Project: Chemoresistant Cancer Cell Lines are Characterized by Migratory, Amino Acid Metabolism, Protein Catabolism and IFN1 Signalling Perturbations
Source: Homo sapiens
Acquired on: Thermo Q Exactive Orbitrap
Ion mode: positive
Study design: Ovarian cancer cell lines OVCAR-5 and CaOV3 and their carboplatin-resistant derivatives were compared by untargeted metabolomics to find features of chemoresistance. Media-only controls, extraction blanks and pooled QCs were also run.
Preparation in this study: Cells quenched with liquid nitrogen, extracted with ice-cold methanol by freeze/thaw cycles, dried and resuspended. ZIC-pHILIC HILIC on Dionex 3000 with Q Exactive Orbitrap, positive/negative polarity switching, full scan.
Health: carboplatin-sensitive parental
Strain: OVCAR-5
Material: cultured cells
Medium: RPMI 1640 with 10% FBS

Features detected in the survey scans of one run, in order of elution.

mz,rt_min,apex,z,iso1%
144.9598,30.72,3.4e6,-,-
146.9568,30.72,1.5e6,-,-
144.1029,30.72,1.1e6,-,-
233.9390,30.72,1.1e6,-,-
418.7762,30.75,8.5e5,-,-
340.2814,30.75,7.0e5,-,-
147.0064,30.76,8.0e5,-,-
145.0045,30.81,2.9e6,-,-
240.7938,30.81,6.9e5,-,-
235.9376,30.82,1.0e6,-,-
505.7122,30.82,6.8e5,-,-
291.0950,30.84,7.5e5,-,-
235.9319,30.85,7.1e5,-,-
326.8232,30.87,6.4e5,-,-
146.9353,30.90,8.4e5,-,-
145.8677,30.91,9.3e5,-,-
144.1047,30.91,9.0e5,-,-
422.7445,30.93,8.5e5,-,-
147.0291,30.93,8.4e5,-,-
146.9998,30.94,2.1e6,-,-
146.9589,30.94,1.6e6,-,-
351.7518,30.94,8.0e5,-,-
229.1819,30.98,7.9e5,-,-
147.0058,30.98,6.2e5,-,-
144.9387,30.99,2.0e6,-,-
331.2542,30.99,8.4e5,-,-
340.7820,31.01,6.3e5,-,-
168.9461,31.08,6.9e5,-,-
144.1018,31.08,6.8e5,-,-
233.9389,31.10,8.6e5,-,-
145.0041,31.13,3.2e6,-,-
326.8232,31.13,6.2e5,-,-
144.9623,31.19,3.3e6,-,-
147.0028,31.19,1.7e6,-,-
146.9606,31.19,1.5e6,-,-
422.7440,31.19,7.5e5,-,-
391.2839,31.19,7.0e5,-,-
233.8761,31.19,6.1e5,-,-
144.9274,31.20,6.1e5,-,-
424.7419,31.23,7.0e5,-,-
418.7763,31.23,6.3e5,-,-
146.9997,31.28,1.6e6,-,-
505.7117,31.28,7.5e5,-,-
256.0587,31.29,6.2e5,-,-
233.9241,31.32,8.7e5,-,-
476.3296,31.32,5.8e5,-,-
144.9636,31.38,1.9e6,-,-
146.9960,31.38,1.5e6,-,-
146.9611,31.38,9.2e5,-,-
123.0551,31.38,7.9e5,-,-
145.0043,31.40,1.2e6,-,-
145.8685,31.42,7.3e5,-,-
144.1047,31.42,7.0e5,-,-
326.8231,31.43,6.6e5,-,-
340.2812,31.43,6.4e5,-,-
151.0965,31.46,6.2e5,-,-
146.9642,31.52,1.1e6,-,-
146.9571,31.52,9.1e5,-,-
233.9531,31.52,7.4e5,-,-
235.9515,31.52,6.0e5,-,-
146.9357,31.57,6.5e5,-,-
461.6846,31.58,5.8e5,-,-
144.1043,31.60,6.3e5,-,-
145.8678,31.60,6.1e5,-,-
233.9391,31.69,9.8e5,-,-
145.0047,31.70,2.1e6,-,-
144.9611,31.70,1.1e6,-,-
235.9375,31.70,9.6e5,-,-
147.0032,31.70,8.1e5,-,-
331.7242,31.70,7.1e5,-,-
235.9320,31.70,6.3e5,-,-
233.9240,31.76,8.5e5,-,-
144.9591,31.78,1.4e6,-,-
144.9600,31.85,2.6e6,-,-
145.0042,31.90,2.1e6,-,-
